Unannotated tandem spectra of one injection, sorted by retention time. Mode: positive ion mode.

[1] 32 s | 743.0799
122.057	17
123.068	8
445.045	6
491.213	7
508.343	6
509.554	8
559.207	7
569.431	9
594.369	7
608.397	8
611.722	6
644.008	100
645.010	16
660.553	6

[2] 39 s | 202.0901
95.918	8
98.975	8
110.054	8
112.075	8
115.941	8
124.035	9
125.958	9
132.103	9
144.002	9
147.950	8
166.968	8
183.919	9
184.147	9
202.092	100

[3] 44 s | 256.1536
97.104	5
128.071	5
128.109	5
137.034	6
144.129	5
148.110	9
156.013	6
172.104	7
175.129	8
186.086	5
210.114	6
210.152	19
246.130	6
256.153	100

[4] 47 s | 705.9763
83.063	6
248.965	7
334.104	7
389.867	7
394.017	6
395.900	6
574.204	8
602.028	12
622.019	11
625.662	7
644.011	100
645.006	21
646.038	6
705.983	17

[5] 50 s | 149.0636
84.960	19
88.951	12
99.006	14
102.971	11
105.034	38
113.019	27
113.962	16
122.017	20
126.998	19
130.086	12
131.087	13
132.001	43
146.030	14
149.060	100

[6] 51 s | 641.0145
125.990	30
250.994	24
413.024	29
471.097	36
480.886	24
510.060	26
540.031	23
562.009	36
595.531	27
601.952	23
602.022	67
602.075	34
622.049	28
641.018	100

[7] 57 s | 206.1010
99.044	6
118.063	14
132.079	11
142.066	12
144.077	8
145.960	8
146.060	44
147.060	13
159.088	6
159.985	7
160.072	5
188.071	100
188.163	7
189.075	8

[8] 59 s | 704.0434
299.751	6
324.080	6
340.165	7
428.042	6
499.525	7
520.023	6
529.949	8
557.863	6
602.022	18
603.077	7
620.821	6
644.006	100
645.017	20
645.998	10

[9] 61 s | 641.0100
149.058	24
206.947	21
222.010	20
267.077	27
269.929	28
299.988	28
427.028	25
437.997	28
440.436	24
542.015	22
582.022	24
602.022	100
603.039	35
641.016	37

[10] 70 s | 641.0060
147.077	20
299.014	19
365.880	25
373.972	23
390.115	20
450.861	20
495.077	20
539.991	21
542.011	26
590.023	20
602.022	84
619.895	32
622.014	33
641.008	100

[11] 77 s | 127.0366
84.958	60
102.970	12
127.039	100

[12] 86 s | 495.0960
178.998	7
194.997	8
199.989	7
201.042	17
209.012	7
215.024	8
227.027	8
245.037	46
271.053	7
273.171	8
289.155	8
361.060	100
362.063	30
393.478	8

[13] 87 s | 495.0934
107.055	10
122.103	6
147.014	6
183.014	9
217.001	7
245.034	9
343.044	15
343.209	6
354.003	7
361.060	100
362.063	11
413.947	6
447.250	9
449.007	7

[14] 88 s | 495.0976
147.014	6
227.028	8
245.031	25
246.937	4
249.004	4
257.033	4
343.056	7
361.062	100
362.064	8
363.232	5
364.769	4
408.773	5
419.979	7
447.238	13

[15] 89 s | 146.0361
97.967	27
105.045	30
107.051	38
108.055	33
116.000	40
122.018	49
123.019	98
124.993	28
127.036	39
130.088	30
132.026	66
135.029	83
144.036	43
146.037	100

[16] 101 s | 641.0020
229.924	26
344.011	27
347.936	25
373.837	27
429.132	26
478.013	32
499.206	27
517.511	31
528.764	27
562.008	27
602.024	96
622.034	65
637.975	31
640.999	100

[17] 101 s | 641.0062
332.929	17
383.287	17
386.459	26
393.982	17
434.917	17
456.688	20
458.989	17
470.010	20
486.067	18
518.005	20
525.092	19
582.018	19
602.017	100
641.001	83

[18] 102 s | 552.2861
127.087	17
169.101	10
280.822	11
387.849	9
394.459	12
440.955	15
443.255	15
449.340	10
450.436	9
474.899	10
485.130	9
505.348	10
534.122	10
552.284	100

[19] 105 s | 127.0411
81.030	8
82.065	7
84.960	58
86.955	5
102.972	26
120.981	10
127.039	100

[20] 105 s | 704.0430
290.895	8
304.007	12
338.988	9
346.966	8
424.451	10
517.997	14
539.093	11
542.013	11
622.028	9
644.014	100
644.887	9
645.022	33
660.969	9
681.046	9

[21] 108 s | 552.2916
93.934	6
127.088	6
169.095	13
170.101	8
204.073	7
239.183	7
269.100	5
307.911	6
309.953	7
322.808	6
348.055	7
349.232	15
391.993	6
552.285	100

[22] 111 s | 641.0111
153.054	15
189.079	17
194.933	20
204.062	17
288.928	20
326.928	17
348.716	15
374.814	16
402.845	26
438.933	20
494.909	17
597.528	17
602.025	36
641.005	100

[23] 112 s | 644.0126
288.904	2
301.981	2
313.713	2
320.064	2
395.367	3
396.971	2
508.073	3
508.720	3
540.327	3
602.030	5
640.997	12
641.515	4
641.999	3
644.009	100

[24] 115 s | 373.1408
138.983	14
147.039	13
171.031	13
277.116	14
298.150	23
319.205	20
323.165	15
332.890	20
339.995	16
349.004	46
349.699	18
358.006	41
360.017	24
373.141	100

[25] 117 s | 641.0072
217.049	31
376.136	25
425.398	31
457.702	28
494.780	44
509.499	41
521.998	39
539.573	44
545.422	30
582.020	43
596.100	25
602.023	79
605.016	26
641.009	100

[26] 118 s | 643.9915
199.080	19
209.090	27
215.024	20
255.985	18
308.999	17
359.936	18
433.946	20
480.793	19
602.029	69
603.028	28
637.964	23
641.008	100
641.094	19
641.497	20

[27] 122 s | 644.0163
161.011	3
374.164	4
390.967	3
400.029	3
452.332	3
519.966	4
584.253	3
601.960	3
602.020	10
603.015	5
640.996	11
641.516	4
641.812	3
644.010	100

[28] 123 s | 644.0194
203.167	27
246.933	24
327.021	25
332.959	21
339.094	26
343.084	21
352.916	22
387.089	27
477.075	26
537.967	26
601.978	30
602.023	100
640.997	35
641.523	22

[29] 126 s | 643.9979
331.958	15
339.089	14
357.231	17
393.971	17
466.461	18
485.936	18
500.092	14
500.149	16
558.576	15
602.028	41
603.027	13
639.936	13
641.003	100
641.509	36

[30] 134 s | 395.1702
94.064	11
95.049	5
162.082	6
188.117	100
189.115	19
190.126	7
191.024	6
258.048	6
268.923	6
272.009	6
363.005	10
377.704	5
393.207	13
395.173	18

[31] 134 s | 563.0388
134.099	4
186.080	4
271.034	6
279.135	5
292.971	4
293.014	100
293.138	5
294.019	13
295.008	19
311.023	10
460.393	4
498.251	4
515.038	4
541.136	4

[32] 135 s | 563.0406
249.081	6
292.911	6
293.010	100
294.017	17
295.017	10
311.027	9
341.027	7
345.000	8
355.984	6
363.008	15
386.043	6
425.179	7
560.254	11
561.538	6

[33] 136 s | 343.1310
129.104	9
162.085	9
163.071	17
185.070	6
190.898	6
278.109	8
284.102	7
299.083	7
300.924	7
306.224	8
322.062	8
327.164	6
332.664	7
343.133	100

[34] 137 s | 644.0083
128.077	3
318.204	4
325.004	3
328.859	3
364.026	3
401.987	3
439.987	3
485.534	3
527.272	3
561.755	4
602.024	14
640.999	26
642.022	4
644.010	100

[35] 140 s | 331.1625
86.096	24
105.026	11
127.886	9
140.106	10
149.056	25
154.085	9
189.148	11
203.093	10
208.119	11
227.143	9
251.151	11
277.186	9
292.070	12
331.159	100

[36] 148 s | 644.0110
197.016	2
210.126	2
214.092	3
334.098	2
377.143	2
504.022	4
532.548	3
582.013	4
602.021	8
613.001	3
630.987	2
641.005	17
641.506	3
644.011	100

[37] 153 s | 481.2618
118.068	7
187.110	7
207.118	8
208.072	7
250.210	10
337.206	11
362.121	12
363.935	7
365.893	8
380.652	7
439.248	8
461.667	9
475.008	8
481.266	100

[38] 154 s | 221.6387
90.980	5
95.059	5
103.058	5
107.049	100
108.053	9
118.961	6
121.068	10
143.106	5
156.023	5
186.920	6
198.058	5
206.116	52
207.120	12
220.131	6

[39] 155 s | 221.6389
107.048	100
108.054	15
109.032	3
121.065	8
131.003	4
131.062	3
174.092	3
175.114	5
198.056	4
199.987	3
206.118	35
207.121	8
215.980	3
220.133	4

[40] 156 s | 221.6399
95.046	3
107.049	100
108.052	4
119.057	3
149.064	4
152.933	4
155.974	3
162.994	3
177.020	3
198.063	4
205.104	3
206.117	32
207.123	4
212.097	4

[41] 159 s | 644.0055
129.104	5
249.903	4
397.193	5
511.601	5
513.670	4
522.435	5
540.002	4
542.636	5
602.040	13
603.032	6
622.034	5
641.005	17
641.668	4
644.010	100

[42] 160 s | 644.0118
229.921	3
258.160	4
311.125	4
341.352	4
389.206	5
488.005	3
491.201	4
501.985	4
502.548	4
602.014	9
626.071	5
641.002	14
641.497	8
644.008	100

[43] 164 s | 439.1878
132.111	11
183.113	13
201.054	53
203.160	16
204.106	12
240.002	10
263.072	12
298.109	16
315.170	13
321.089	10
323.089	30
324.094	13
339.222	13
439.190	100

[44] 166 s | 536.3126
162.059	10
166.123	27
182.118	11
206.119	41
277.188	12
337.105	14
341.236	10
358.213	10
376.182	11
388.271	10
456.973	11
471.689	12
479.906	12
536.312	100

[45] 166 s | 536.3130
166.122	57
206.117	26
301.914	8
317.936	9
333.066	14
377.098	8
394.087	10
399.442	11
419.917	8
433.153	10
444.328	9
467.948	8
534.281	11
536.312	100

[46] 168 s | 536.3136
206.117	35
207.118	14
277.193	13
288.135	10
308.110	9
332.019	10
354.170	12
356.140	10
361.073	10
434.064	10
435.457	10
496.071	12
502.297	11
536.314	100

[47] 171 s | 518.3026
155.002	6
206.115	35
207.119	8
220.135	11
266.800	8
277.196	18
386.164	7
386.956	8
420.737	7
425.239	15
445.694	7
469.170	7
500.297	7
518.302	100

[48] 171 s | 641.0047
214.079	39
253.072	29
273.023	32
274.156	28
316.935	28
382.954	26
475.096	28
491.168	47
502.839	26
507.506	28
531.250	28
602.035	78
620.258	26
640.998	100

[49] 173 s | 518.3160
145.137	21
149.063	24
177.056	42
192.104	20
206.122	100
220.134	31
277.180	28
396.153	22
425.242	42
425.889	26
448.548	25
463.543	29
509.713	33
516.286	21

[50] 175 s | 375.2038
136.078	9
149.059	17
172.089	8
174.102	8
229.155	11
230.119	10
268.131	12
271.121	10
290.857	9
306.684	9
315.154	8
329.161	12
363.020	9
375.208	100

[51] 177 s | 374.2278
86.096	100
87.040	15
87.099	24
132.102	23
214.998	16
225.127	82
245.179	24
267.943	15
307.993	17
329.162	35
338.995	25
349.002	34
350.011	15
358.169	15

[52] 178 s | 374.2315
86.095	100
87.100	16
101.028	18
107.049	15
149.059	20
225.124	67
226.130	26
243.134	21
245.186	34
247.080	16
283.120	21
349.014	37
358.012	18
364.677	24

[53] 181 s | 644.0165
92.047	4
373.046	4
405.003	4
489.079	4
524.465	4
582.019	4
601.234	5
602.030	7
603.008	7
609.229	4
637.970	5
641.008	10
641.321	6
644.014	100

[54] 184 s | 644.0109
201.062	6
287.014	4
327.206	4
448.826	4
483.224	5
539.982	6
553.638	4
587.546	6
602.023	9
622.041	7
639.285	6
641.007	18
642.387	6
644.010	100

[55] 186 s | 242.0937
74.906	8
84.958	8
135.042	8
137.063	37
160.993	10
174.045	9
179.002	15
202.983	8
205.084	8
210.075	9
213.911	10
219.071	14
235.997	8
242.093	100

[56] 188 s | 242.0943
100.036	10
125.055	9
137.058	36
143.124	10
160.050	8
178.023	9
179.001	23
193.068	14
202.071	11
207.016	9
208.956	10
223.067	12
237.149	11
242.096	100

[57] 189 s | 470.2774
155.088	10
168.113	57
180.066	8
180.101	12
186.126	9
228.146	9
313.748	8
331.248	12
365.186	13
378.103	10
446.532	10
467.216	100
468.162	10
468.220	85

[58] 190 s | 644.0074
216.922	7
225.932	6
226.081	7
286.931	6
315.157	7
422.999	6
456.818	7
473.133	6
602.011	6
605.638	7
620.152	7
640.994	18
641.864	6
644.010	100

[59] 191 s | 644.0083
213.172	5
493.021	7
520.873	6
538.012	7
584.423	5
601.988	5
602.032	14
603.016	5
603.390	7
609.611	5
641.002	7
641.339	5
641.500	9
644.009	100

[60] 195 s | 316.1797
148.078	16
149.059	100
153.062	7
166.086	10
189.119	8
194.084	13
194.130	14
201.092	9
229.969	7
271.155	8
277.008	8
280.951	8
294.894	7
311.172	9

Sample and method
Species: Homo sapiens
Instrument: impact
Preparation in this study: Dry fecal swabs extracted with ethanol-water (9:1), internal standards sulfamethizole and sulfachloropyridazine; C18 reverse-phase UHPLC, Bruker Maxis Impact HD, ESI positive LC-MS/MS.
Study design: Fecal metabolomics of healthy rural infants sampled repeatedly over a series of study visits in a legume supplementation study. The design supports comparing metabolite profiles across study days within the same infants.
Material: feces
Time: day 2
Method: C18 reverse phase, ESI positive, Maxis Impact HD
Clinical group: healthy
Extract: ethanol-water (9:1)
Project: Malawi Legume Study
MassIVE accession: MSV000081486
